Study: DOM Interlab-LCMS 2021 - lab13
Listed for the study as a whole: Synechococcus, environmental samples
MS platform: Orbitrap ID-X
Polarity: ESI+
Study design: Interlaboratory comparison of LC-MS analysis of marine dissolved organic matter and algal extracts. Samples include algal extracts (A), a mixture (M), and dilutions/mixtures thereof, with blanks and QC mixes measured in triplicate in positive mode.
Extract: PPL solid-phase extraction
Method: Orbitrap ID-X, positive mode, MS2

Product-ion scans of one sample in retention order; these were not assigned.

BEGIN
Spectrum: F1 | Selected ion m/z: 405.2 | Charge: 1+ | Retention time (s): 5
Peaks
  [173.5,23]
  [282.1,12]
  [292.1,18]
  [309.1,24]
  [310.1,50]
  [319.1,30]
  [327.1,20]
  [337.1,100]
  [338.1,19]
  [382.2,66]
END

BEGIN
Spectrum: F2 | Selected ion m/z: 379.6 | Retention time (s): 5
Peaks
  [71.2,6]
  [105.1,6]
  [204.3,5]
  [232.3,82]
  [233.3,13]
  [236.1,2]
  [250.3,100]
  [251.3,18]
  [277.2,3]
  [379.6,3]
END

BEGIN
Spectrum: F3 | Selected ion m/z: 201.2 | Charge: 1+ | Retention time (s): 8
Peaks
  [73.0,5]
  [114.1,9]
  [116.1,18]
  [132.1,100]
  [134.1,7]
  [150.1,52]
  [156.1,7]
  [160.1,21]
  [173.2,7]
  [178.2,24]
END

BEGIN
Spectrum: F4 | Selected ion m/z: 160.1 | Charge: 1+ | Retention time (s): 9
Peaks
  [57.0,24]
  [60.1,10]
  [71.0,6]
  [73.0,22]
  [91.0,13]
  [114.1,47]
  [116.1,23]
  [132.1,100]
  [142.1,5]
  [150.1,20]
END

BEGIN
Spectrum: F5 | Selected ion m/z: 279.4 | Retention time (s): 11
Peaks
  [57.1,2]
  [95.1,2]
  [149.2,22]
  [173.5,4]
  [184.1,3]
  [201.2,2]
  [219.3,41]
  [256.1,3]
  [279.4,100]
  [279.5,2]
END

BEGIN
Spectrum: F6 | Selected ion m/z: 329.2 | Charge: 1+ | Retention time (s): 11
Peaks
  [173.5,7]
  [177.1,16]
  [195.1,12]
  [205.1,80]
  [205.1,22]
  [223.1,11]
  [249.1,21]
  [249.1,8]
  [267.1,100]
  [285.2,21]
END

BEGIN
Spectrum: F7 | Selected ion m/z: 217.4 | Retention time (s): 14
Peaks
  [55.1,8]
  [56.0,12]
  [97.1,17]
  [97.2,7]
  [115.1,48]
  [125.2,7]
  [133.1,12]
  [136.1,9]
  [177.1,100]
  [195.2,9]
END

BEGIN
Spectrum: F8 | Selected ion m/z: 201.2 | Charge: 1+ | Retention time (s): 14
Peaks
  [73.0,4]
  [114.1,6]
  [116.1,17]
  [132.1,100]
  [134.1,7]
  [150.1,55]
  [156.1,4]
  [160.1,19]
  [173.2,9]
  [178.2,22]
END

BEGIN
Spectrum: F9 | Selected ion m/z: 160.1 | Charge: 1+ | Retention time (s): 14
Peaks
  [57.0,19]
  [60.1,8]
  [71.0,6]
  [73.0,17]
  [91.0,11]
  [114.1,33]
  [116.1,24]
  [132.1,100]
  [134.1,4]
  [150.1,20]
END

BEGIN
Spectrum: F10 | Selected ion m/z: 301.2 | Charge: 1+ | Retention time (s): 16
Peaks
  [173.5,11]
  [191.1,16]
  [209.1,77]
  [219.1,15]
  [227.1,35]
  [232.1,26]
  [237.1,100]
  [250.2,11]
  [255.1,31]
  [260.2,24]
END

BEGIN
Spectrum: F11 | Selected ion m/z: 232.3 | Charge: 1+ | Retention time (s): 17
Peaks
  [132.1,17]
  [150.1,30]
  [150.1,10]
  [168.1,100]
  [173.2,19]
  [191.2,13]
  [191.2,12]
  [191.2,40]
  [204.3,7]
  [232.3,14]
END

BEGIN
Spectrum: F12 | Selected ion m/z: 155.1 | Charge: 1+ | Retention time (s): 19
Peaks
  [73.0,93]
  [73.1,3]
  [91.0,78]
  [109.1,17]
  [114.1,100]
  [114.2,5]
  [132.1,63]
  [150.1,6]
  [155.1,8]
  [155.3,5]
END

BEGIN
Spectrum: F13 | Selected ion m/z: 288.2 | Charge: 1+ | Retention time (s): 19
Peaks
  [181.1,7]
  [191.1,15]
  [209.1,100]
  [219.1,4]
  [227.1,36]
  [237.1,29]
  [247.1,12]
  [255.1,8]
  [265.1,38]
  [283.2,6]
END

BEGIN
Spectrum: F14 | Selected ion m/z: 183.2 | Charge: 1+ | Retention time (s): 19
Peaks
  [57.0,15]
  [73.0,23]
  [91.0,11]
  [114.1,100]
  [119.1,13]
  [132.1,53]
  [142.1,12]
  [142.1,4]
  [155.1,8]
  [160.1,18]
END

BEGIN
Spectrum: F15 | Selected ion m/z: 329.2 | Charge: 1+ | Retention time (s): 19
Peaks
  [191.1,13]
  [209.1,62]
  [219.1,5]
  [227.1,23]
  [237.1,34]
  [247.1,22]
  [255.1,8]
  [265.1,100]
  [266.1,5]
  [283.2,13]
END

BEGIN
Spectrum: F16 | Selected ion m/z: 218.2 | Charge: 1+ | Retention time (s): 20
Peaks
  [56.0,22]
  [105.1,11]
  [115.1,91]
  [133.1,19]
  [136.1,11]
  [154.1,9]
  [167.2,11]
  [177.1,100]
  [195.2,69]
  [218.2,8]
END

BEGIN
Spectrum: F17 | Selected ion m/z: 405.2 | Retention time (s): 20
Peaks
  [173.5,20]
  [275.1,11]
  [292.1,67]
  [309.1,45]
  [310.1,18]
  [319.1,100]
  [320.1,19]
  [337.1,65]
  [364.2,64]
  [382.2,22]
END

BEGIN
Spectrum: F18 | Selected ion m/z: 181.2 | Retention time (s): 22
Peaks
  [58.0,19]
  [107.2,6]
  [112.1,17]
  [117.1,100]
  [121.2,5]
  [130.1,10]
  [135.3,6]
  [140.1,33]
  [163.3,5]
  [181.3,27]
END

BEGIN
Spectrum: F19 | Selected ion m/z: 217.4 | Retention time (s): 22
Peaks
  [55.1,10]
  [56.0,11]
  [97.1,13]
  [97.2,10]
  [115.1,56]
  [125.2,9]
  [133.1,10]
  [136.1,10]
  [177.1,100]
  [195.2,9]
END

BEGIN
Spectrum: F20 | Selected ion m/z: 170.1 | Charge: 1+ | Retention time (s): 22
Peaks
  [56.0,33]
  [92.1,5]
  [93.1,6]
  [97.1,6]
  [115.1,100]
  [129.1,43]
  [138.1,10]
  [147.1,24]
  [170.1,4]
  [170.3,23]
END

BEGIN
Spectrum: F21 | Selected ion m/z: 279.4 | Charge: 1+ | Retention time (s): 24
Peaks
  [57.1,4]
  [95.1,2]
  [95.2,2]
  [149.2,31]
  [201.2,2]
  [219.3,50]
  [220.3,4]
  [256.1,3]
  [279.4,100]
  [279.5,3]
END

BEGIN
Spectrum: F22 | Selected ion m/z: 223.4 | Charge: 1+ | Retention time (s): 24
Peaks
  [57.0,7]
  [73.0,6]
  [91.0,4]
  [98.1,9]
  [114.1,100]
  [132.1,16]
  [138.1,3]
  [142.1,56]
  [156.1,4]
  [160.1,22]
END

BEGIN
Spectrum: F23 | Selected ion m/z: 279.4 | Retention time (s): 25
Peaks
  [57.1,3]
  [71.2,2]
  [149.2,23]
  [173.5,3]
  [201.2,2]
  [219.3,49]
  [220.3,2]
  [256.1,2]
  [279.4,100]
  [279.5,2]
END

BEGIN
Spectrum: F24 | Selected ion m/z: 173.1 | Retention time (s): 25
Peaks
  [71.0,10]
  [73.0,24]
  [91.0,15]
  [91.0,13]
  [114.1,33]
  [132.1,100]
  [150.1,12]
  [150.1,26]
  [155.1,17]
  [173.2,13]
END

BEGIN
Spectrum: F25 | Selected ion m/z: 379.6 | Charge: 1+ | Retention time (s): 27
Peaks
  [71.2,7]
  [105.1,5]
  [173.5,2]
  [204.3,5]
  [232.3,76]
  [233.3,11]
  [250.3,100]
  [251.3,18]
END

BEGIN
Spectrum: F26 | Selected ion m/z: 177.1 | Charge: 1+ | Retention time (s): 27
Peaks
  [56.0,39]
  [91.1,7]
  [97.1,13]
  [115.1,47]
  [121.1,14]
  [136.1,11]
  [149.2,100]
  [177.1,11]
  [177.3,13]
  [177.3,7]
END

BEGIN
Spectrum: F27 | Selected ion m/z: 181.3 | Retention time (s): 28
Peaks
  [58.0,25]
  [99.1,33]
  [107.2,10]
  [112.1,29]
  [117.1,100]
  [121.2,10]
  [135.3,12]
  [140.1,29]
  [163.3,10]
  [181.3,47]
END

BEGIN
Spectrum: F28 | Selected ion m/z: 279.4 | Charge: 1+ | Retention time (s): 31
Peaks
  [57.1,2]
  [95.2,1]
  [149.2,17]
  [201.2,2]
  [219.3,42]
  [220.3,2]
  [256.1,1]
  [279.4,100]
  [279.5,1]
  [279.5,1]
END

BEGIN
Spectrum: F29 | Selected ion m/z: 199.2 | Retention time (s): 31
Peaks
  [74.2,83]
  [100.2,29]
  [114.1,40]
  [130.1,100]
  [139.2,38]
  [158.1,32]
  [158.1,22]
  [158.3,25]
  [167.2,23]
  [199.4,33]
END

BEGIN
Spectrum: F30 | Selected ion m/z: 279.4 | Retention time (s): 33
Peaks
  [57.1,3]
  [95.2,2]
  [107.2,2]
  [149.2,31]
  [166.3,2]
  [173.5,5]
  [219.3,49]
  [220.3,6]
  [279.4,100]
  [279.5,2]
END
